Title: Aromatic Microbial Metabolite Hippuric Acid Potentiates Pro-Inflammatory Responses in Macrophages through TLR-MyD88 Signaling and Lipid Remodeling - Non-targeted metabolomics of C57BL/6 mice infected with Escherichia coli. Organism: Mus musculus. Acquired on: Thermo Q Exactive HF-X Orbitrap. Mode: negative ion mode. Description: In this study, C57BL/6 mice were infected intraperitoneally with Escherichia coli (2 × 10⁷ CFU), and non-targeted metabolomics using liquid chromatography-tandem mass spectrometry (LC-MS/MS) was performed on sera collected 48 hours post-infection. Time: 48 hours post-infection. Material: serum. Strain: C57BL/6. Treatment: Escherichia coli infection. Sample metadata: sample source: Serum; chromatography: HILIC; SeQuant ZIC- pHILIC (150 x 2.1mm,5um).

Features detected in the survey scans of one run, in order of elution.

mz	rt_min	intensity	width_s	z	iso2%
93.0346	14.87	3.7e6	24	-	-
115.0764	14.87	1.8e6	22	-	-
78.9591	14.87	1.5e6	29	-	-
726.7954	14.87	1.2e6	92	-	-
143.1077	14.89	2.1e6	17	-	-
101.0608	14.89	1.5e6	9	-	-
157.1233	14.95	2.0e6	7	-	-
87.0451	14.95	1.1e6	25	-	-
73.0295	14.95	8.0e5	48	-	-
196.9386	14.97	1.8e6	7	-	-
121.0294	14.97	1.7e6	7	-	-
96.9697	14.98	1.3e6	15	-	-
174.9384	14.98	2.2e5	27	-	-
116.9285	15.00	1.3e6	31	-	-
434.8333	15.00	2.2e5	92	-	-
101.0608	15.02	1.5e6	15	-	-
194.9059	15.02	1.2e6	24	-	-
84.0091	15.08	3.7e6	12	-	-
121.0294	15.08	1.7e6	6	-	-
143.1077	15.10	2.1e6	7	-	-
174.9522	15.10	6.9e5	27	-	-
272.8877	15.10	4.9e5	99	-	-
196.8949	15.10	3.5e5	99	-	-
115.0764	15.17	1.8e6	17	-	-
116.9285	15.17	1.3e6	14	-	-
334.8490	15.17	4.0e5	95	1	-
93.0346	15.19	3.7e6	14	-	-
138.0196	15.19	3.0e6	48	-	-
392.8773	15.19	2.4e6	123	1	-
196.9387	15.19	1.9e6	12	-	-
78.9591	15.19	1.5e6	20	-	-
548.8547	15.19	5.1e5	264	-	-
572.8128	15.19	2.6e5	96	-	-
174.9526	15.21	6.3e5	7	-	-
93.0345	15.27	3.5e6	9	-	-
157.1233	15.27	2.2e6	6	-	-
143.1077	15.27	2.2e6	9	-	-
121.0295	15.27	1.7e6	12	-	-
176.9608	15.27	1.0e6	63	-	-
84.0091	15.29	3.7e6	19	-	-
90.9713	15.29	3.3e5	294	-	-
170.9970	15.32	3.5e5	129	-	-
87.0451	15.34	1.1e6	7	-	-
196.9387	15.38	2.0e6	25	-	-
121.0294	15.40	1.7e6	12	-	-
93.0346	15.44	3.7e6	10	-	-
87.0451	15.44	1.1e6	10	-	-
374.8788	15.44	7.1e5	152	-	-
101.0607	15.46	1.5e6	6	-	-
550.8432	15.46	2.3e5	85	-	-
143.1077	15.48	2.0e6	24	-	-
157.1233	15.49	1.9e6	5	-	-
174.9525	15.49	7.1e5	43	-	-
94.9929	15.49	2.1e5	9	-	-
103.9989	15.53	2.1e5	22	-	-
234.9360	15.55	7.4e5	219	-	-
116.9285	15.57	1.3e6	10	-	-
256.8716	15.57	4.6e5	100	-	-
138.0196	15.59	2.9e6	6	-	-
115.0764	15.59	1.5e6	12	-	-
121.0294	15.61	1.6e6	5	-	-
78.9591	15.61	1.4e6	27	-	-
275.8821	15.61	1.2e6	99	-	-
166.0543	15.61	8.6e5	7	-	-
276.8804	15.61	2.7e5	100	-	-
94.9929	15.61	2.5e5	9	-	-
174.9611	15.63	6.7e5	65	-	-
93.0346	15.65	3.8e6	28	-	-
87.0451	15.65	1.2e6	11	-	-
171.1391	15.65	9.1e5	28	-	-
86.9747	15.66	2.0e6	6	-	-
101.0608	15.66	1.4e6	26	-	-
216.9254	15.66	4.4e5	166	-	-
352.8594	15.66	3.2e5	95	1	-
394.8729	15.66	2.8e5	105	-	-
191.0198	15.68	3.7e6	5	-	-
121.0295	15.68	1.7e6	52	-	-
548.8672	15.68	1.6e6	103	1	5
138.0196	15.70	2.8e6	5	-	-
174.9525	15.70	7.1e5	26	-	-
414.8591	15.70	2.4e5	189	-	-
372.9028	15.72	2.4e6	96	1	-
157.1234	15.72	2.0e6	46	-	-
73.0295	15.72	7.2e5	135	-	-
746.8156	15.72	2.2e5	7	-	-
234.9236	15.74	2.2e6	105	-	-
96.9697	15.74	1.2e6	11	-	-
570.8493	15.74	1.1e6	8	-	-
174.9530	15.74	5.4e5	7	-	-
100.9856	15.76	2.8e6	5	-	-
394.8847	15.76	1.9e6	7	-	-
194.9059	15.76	1.5e6	39	-	-
592.8316	15.76	7.8e5	7	-	-
166.0543	15.76	7.5e5	17	-	-
416.8670	15.78	1.9e6	7	-	-
258.9132	15.78	1.9e6	5	-	-
614.8136	15.78	5.5e5	7	-	-
174.9613	15.78	3.3e5	17	-	-
162.9601	15.80	1.4e6	5	-	-
438.8489	15.80	1.2e6	7	-	-
636.7958	15.80	5.3e5	6	-	-
427.8583	15.80	3.0e5	6	-	-
328.8848	15.80	2.3e5	5	-	-
460.8311	15.82	9.7e5	6	1	-
392.8582	15.82	4.7e5	6	-	-
403.8490	15.82	4.2e5	5	-	-
544.8135	15.82	3.4e5	6	-	-
291.8994	15.82	3.1e5	7	-	-
566.7958	15.82	3.1e5	7	-	-
471.8224	15.82	3.0e5	5	-	-
680.7599	15.82	2.9e5	6	-	-
359.8722	15.82	2.9e5	7	-	-
500.8236	15.82	2.4e5	7	-	-
478.8416	15.82	2.4e5	6	-	-
482.8133	15.82	2.3e5	5	-	-
122.9676	15.84	2.7e6	5	-	-
166.9574	15.84	1.6e6	5	-	-
346.8671	15.84	7.4e5	7	-	-
335.8762	15.84	5.6e5	7	-	-
467.8226	15.84	3.5e5	6	-	-
456.8314	15.84	3.5e5	6	-	-
366.8633	15.84	2.9e5	7	-	-
414.8402	15.84	2.8e5	6	-	-
535.7957	15.84	2.6e5	5	-	-
218.9207	15.85	1.6e6	10	-	-
116.9285	15.85	1.5e6	14	-	-
194.9060	15.85	1.4e6	6	-	-
452.8317	15.85	9.6e5	8	-	-
399.8493	15.85	9.2e5	7	-	-
472.8279	15.85	7.2e5	7	-	-
419.8457	15.85	6.8e5	7	-	-
388.8585	15.85	6.0e5	7	-	-
478.8134	15.85	3.4e5	6	-	-
584.7781	15.85	3.4e5	7	-	-
531.7955	15.85	3.2e5	6	-	-
520.8047	15.85	2.7e5	6	-	-
604.7745	15.85	2.7e5	5	-	-
551.7919	15.85	2.5e5	5	-	-
637.7604	15.85	2.5e5	5	-	-
558.7962	15.87	8.5e5	8	-	-
206.9500	15.87	8.2e5	5	-	-
505.8138	15.87	8.2e5	7	-	-
525.8102	15.87	6.8e5	7	-	-
89.0244	15.87	6.0e5	64	-	-
611.7786	15.87	5.3e5	6	-	-
600.7878	15.87	2.9e5	6	-	-
96.9883	15.89	1.9e6	5	-	-
479.8321	15.89	1.6e6	24	1	-
664.7612	15.89	7.5e5	7	-	-
521.8237	15.89	7.4e5	9	-	-
631.7751	15.89	4.4e5	6	-	-
627.7887	15.89	3.5e5	21	-	-
770.7260	15.89	3.3e5	6	-	-
717.7436	15.89	2.8e5	8	-	-
578.7924	15.89	2.6e5	7	-	-
612.1178	15.89	2.5e5	11	-	-
172.9580	15.89	2.4e5	15	-	-
684.7577	15.89	2.1e5	8	-	-
86.9747	15.91	2.2e6	15	-	-
585.7969	15.91	1.1e6	19	1	-
552.8110	15.91	6.9e5	10	-	-
691.7619	15.91	6.6e5	17	-	-
744.7442	15.91	6.0e5	10	-	-
647.4400	15.91	2.4e5	7	-	-
78.9591	15.93	1.1e6	11	-	-
638.7794	15.93	9.2e5	16	-	-
605.7935	15.93	6.8e5	22	-	-
797.7262	15.93	4.8e5	7	-	-
665.4404	15.93	4.7e5	17	-	-
700.7622	15.93	4.6e5	10	-	-
711.7582	15.93	4.5e5	21	-	-
736.0839	15.93	3.9e5	16	-	-
850.7091	15.93	2.7e5	7	-	-
145.9835	15.95	3.3e6	3	-	-
764.7402	15.95	4.9e5	10	-	-
643.4496	15.95	3.6e5	11	-	-
608.1282	15.95	2.1e5	6	-	-
86.9747	15.97	1.8e6	3	-	-
784.7363	15.97	3.0e5	17	-	-
771.4056	15.99	3.8e5	19	-	-
658.7757	16.00	7.0e5	19	-	-
100.9834	16.00	4.4e5	7	-	-
678.7710	16.00	4.4e5	20	-	-
334.8843	16.00	3.2e5	6	-	-
166.9529	16.00	3.2e5	11	-	-
294.8922	16.00	3.0e5	16	-	-
144.9718	16.00	2.7e5	9	-	-
180.9582	16.00	2.6e5	22	-	-
246.9300	16.00	2.4e5	10	-	-
100.9925	16.00	2.3e5	20	-	-
236.9313	16.02	2.1e6	28	-	-
630.1189	16.02	4.5e5	19	-	-
897.7053	16.02	3.5e5	10	-	-
594.7972	16.02	2.9e5	12	-	-
84.9907	16.02	2.6e5	22	-	-
82.9741	16.02	2.5e5	11	-	-
732.0929	16.04	8.3e5	13	-	-
767.4149	16.04	6.7e5	12	-	-
686.2780	16.04	4.4e5	17	-	-
161.0457	16.04	4.2e5	8	-	-
122.9633	16.04	2.8e5	13	-	-
157.0870	16.04	2.4e5	9	-	-
256.9123	16.04	2.2e5	17	-	-
718.7625	16.06	3.4e6	15	-	-
84.0091	16.06	3.4e6	16	-	-
683.4410	16.06	8.1e5	17	-	-
789.4059	16.06	7.5e5	10	-	-
499.8286	16.06	6.0e5	12	-	-
190.9550	16.06	5.8e5	17	-	-
648.1188	16.06	5.2e5	7	-	-
228.9230	16.06	4.4e5	13	-	-
666.2817	16.06	4.1e5	20	-	-
303.9091	16.06	3.7e5	9	-	-
188.9324	16.06	3.5e5	10	-	-
280.8951	16.06	3.4e5	19	-	-
270.9425	16.06	3.1e5	16	-	-
719.0974	16.06	2.6e5	11	-	-
427.3514	16.06	2.4e5	22	-	-
842.0483	16.06	2.4e5	10	-	-
579.8116	16.08	3.4e6	15	1	-
446.8462	16.08	1.7e6	24	-	-
295.4053	16.08	1.2e6	15	-	-
738.7589	16.08	1.2e6	18	-	-
771.7447	16.08	1.1e6	18	-	-
162.9560	16.08	1.0e6	15	-	-
440.8861	16.08	1.0e6	13	-	-
294.8940	16.08	6.0e5	13	-	-
122.9649	16.08	5.8e5	16	-	-
162.9773	16.08	4.0e5	9	-	-
683.7755	16.08	3.8e5	15	-	-
167.9914	16.08	3.7e5	21	-	-
749.4147	16.08	3.7e5	10	-	-
873.3797	16.08	3.6e5	9	-	-
719.2643	16.08	3.5e5	18	2	-
601.8068	16.08	3.2e5	12	-	-
204.9707	16.08	3.0e5	17	-	-
68.0901	16.08	2.8e5	12	-	-
454.3524	16.08	2.5e5	11	-	-
188.9603	16.08	2.5e5	16	-	-
228.9609	16.08	2.5e5	10	-	-
165.0193	16.08	2.4e5	96	-	-
480.3336	16.08	2.4e5	11	-	-
314.9002	16.10	2.9e6	12	-	-
356.9043	16.10	2.6e6	11	-	-
632.7939	16.10	2.2e6	18	1	-
426.8497	16.10	2.2e6	24	1	-
401.3698	16.10	1.9e6	12	-	-
250.9399	16.10	1.1e6	18	-	-
754.0844	16.10	7.8e5	11	-	-
228.9414	16.10	5.1e5	7	-	-
532.8145	16.10	4.9e5	13	-	-
294.9125	16.10	4.8e5	9	-	-
633.2960	16.10	4.5e5	12	2	-
389.8775	16.10	4.3e5	11	-	-
400.8816	16.10	4.3e5	10	-	-
166.9533	16.10	4.2e5	18	-	-
374.3695	16.10	3.5e5	7	-	-
362.8914	16.10	3.5e5	15	-	-
447.3480	16.10	3.3e5	13	-	-
462.8689	16.10	3.0e5	11	-	-
334.9219	16.10	2.6e5	11	-	-
164.9781	16.10	2.5e5	17	-	-
362.8767	16.10	2.2e5	16	-	-
402.8836	16.10	2.1e5	12	-	-
91.9724	16.10	2.1e5	13	-	-
665.7802	16.12	2.8e6	16	1	-
373.8677	16.12	2.8e6	16	-	-
430.8494	16.12	2.6e6	19	-	-
348.3877	16.12	2.5e6	12	2	-
124.0015	16.12	2.4e6	20	-	-
202.9527	16.12	2.1e6	17	-	-
340.8816	16.12	1.9e6	16	-	-
685.7763	16.12	1.9e6	18	1	-
246.9425	16.12	8.9e5	18	-	-
654.7892	16.12	7.9e5	17	-	-
73.7268	16.12	7.5e5	16	-	-
73.7275	16.12	6.2e5	15	-	-
234.9174	16.12	6.0e5	13	-	-
560.3165	16.12	6.0e5	13	-	-
642.7793	16.12	6.0e5	13	-	-
860.0487	16.12	5.9e5	8	-	-
100.2192	16.12	5.9e5	13	-	-
256.9270	16.12	4.9e5	16	-	-
652.7898	16.12	4.4e5	11	-	-
296.9193	16.12	4.4e5	15	-	-
877.7092	16.12	4.2e5	18	-	-
802.7377	16.12	4.1e5	12	-	-
185.9761	16.12	3.4e5	10	-	-
67.2320	16.12	3.1e5	15	-	-
739.2607	16.12	2.9e5	17	-	-
895.3697	16.12	2.9e5	9	-	-
67.2325	16.12	2.6e5	16	-	-
86.9725	16.12	2.5e5	15	-	-
404.8701	16.12	2.4e5	17	-	-
758.7552	16.12	2.4e5	11	-	-
416.8997	16.12	2.2e5	8	-	-
267.9033	16.12	2.2e5	16	-	-
789.7392	16.12	2.2e5	11	-	-
824.7275	16.13	3.7e6	13	1	4
559.8150	16.13	3.4e6	13	-	-
484.8508	16.13	3.2e6	12	1	-
364.8775	16.13	3.1e6	20	-	-
393.8639	16.13	2.4e6	24	-	-
453.8505	16.13	2.0e6	15	1	-
368.3839	16.13	2.0e6	13	2	-
470.8420	16.13	1.9e6	18	-	-
536.8141	16.13	1.6e6	18	-	-
378.8863	16.13	1.5e6	13	-	-
320.8861	16.13	1.4e6	17	-	-
526.8292	16.13	1.3e6	15	-	-
791.7411	16.13	1.1e6	15	-	-
930.6921	16.13	1.1e6	15	-	-
287.8996	16.13	8.1e5	13	-	-
613.2991	16.13	7.6e5	15	2	-
83.7250	16.13	7.2e5	15	-	-
100.2181	16.13	7.2e5	13	-	-
420.8647	16.13	7.1e5	10	-	-
83.7258	16.13	6.1e5	15	-	-
696.7721	16.13	6.1e5	15	-	-
844.7230	16.13	5.4e5	12	-	-
386.8596	16.13	4.4e5	20	-	-
150.9625	16.13	4.2e5	18	-	-
315.4017	16.13	3.3e5	8	-	-
191.9503	16.13	2.6e5	17	-	-
310.9350	16.13	2.6e5	11	-	-
91.9717	16.13	2.3e5	15	-	-
586.2984	16.13	2.2e5	20	-	-
298.9057	16.15	1.7e6	22	-	-
162.9566	16.15	1.2e6	16	-	-
162.9544	16.15	4.7e5	12	-	-
590.8153	16.15	3.6e5	13	-	-
908.7081	16.15	3.2e5	12	-	-
309.8945	16.15	2.8e5	10	-	-
188.9188	16.15	2.2e5	17	-	-
162.9714	16.15	2.2e5	16	-	-
324.8851	16.17	2.6e6	21	-	-
280.9211	16.17	9.3e5	27	-	-
580.3131	16.17	5.9e5	15	-	-
400.8525	16.17	5.2e5	15	-	-
342.8955	16.17	4.9e5	21	-	-
806.7270	16.17	3.0e5	20	-	-
754.7365	16.17	2.9e5	8	-	-
162.9428	16.17	2.9e5	18	-	-
772.2462	16.17	2.3e5	17	-	-
138.9414	16.19	2.9e6	4	-	-
86.9747	16.19	2.0e6	26	-	-
160.9494	16.19	1.6e6	6	-	-
302.9032	16.19	5.6e5	22	-	-
726.7493	16.19	5.5e5	9	-	-
302.8907	16.19	4.7e5	11	-	-
256.9180	16.19	2.8e5	30	-	-
394.3656	16.19	2.7e5	10	-	-
208.9542	16.19	2.4e5	18	-	-
355.8731	16.21	2.7e6	10	-	-
408.8552	16.21	2.6e6	10	1	-
693.7637	16.21	5.3e5	7	-	-
746.7464	16.21	4.9e5	8	-	-
342.8833	16.21	2.8e5	11	-	-
670.7635	16.21	2.5e5	8	-	-
100.9772	16.21	2.4e5	17	-	-
375.8693	16.23	1.9e6	10	-	-
620.7844	16.23	7.5e5	8	-	-
500.8247	16.23	5.9e5	8	-	-
461.8377	16.23	5.5e5	10	-	-
640.7808	16.23	5.4e5	7	-	-
434.8368	16.23	4.1e5	8	-	-
376.3709	16.23	3.4e5	7	-	-
779.7320	16.23	2.6e5	7	-	-
799.7284	16.23	2.1e5	4	-	-
178.9340	16.25	4.1e6	6	-	-
456.8349	16.25	2.5e6	9	1	10
522.8067	16.25	1.6e6	10	-	-
628.7715	16.25	1.0e6	9	-	-
562.7995	16.25	8.4e5	10	-	-
673.7669	16.25	6.2e5	9	-	-
587.7986	16.25	5.9e5	10	-	-
567.8022	16.25	5.7e5	10	-	-
381.8547	16.25	5.6e5	9	-	-
454.8332	16.25	5.5e5	7	-	-
734.7368	16.25	4.8e5	7	-	-
487.8192	16.25	3.8e5	10	-	-
681.7540	16.25	3.5e5	8	-	-
840.7013	16.25	3.2e5	9	-	-
529.8105	16.25	2.9e5	6	-	-
409.3570	16.25	2.9e5	16	-	-
666.7625	16.25	2.4e5	6	-	-
401.8510	16.27	4.5e5	11	-	-
486.8161	16.27	3.2e5	8	-	-
552.7882	16.27	2.9e5	9	-	-
593.7843	16.27	2.7e5	9	-	-
328.8885	16.27	2.7e5	10	-	-
462.8202	16.27	2.2e5	6	-	-
219.1755	16.28	4.0e6	36	-	-
288.8959	16.28	1.1e6	9	-	-
284.8985	16.28	5.8e5	10	-	-
380.8516	16.28	5.8e5	8	-	-
222.9240	16.28	4.9e5	11	-	-
383.8562	16.28	4.7e5	9	-	-
636.7589	16.28	4.6e5	4	-	-
603.7724	16.28	3.6e5	4	-	-
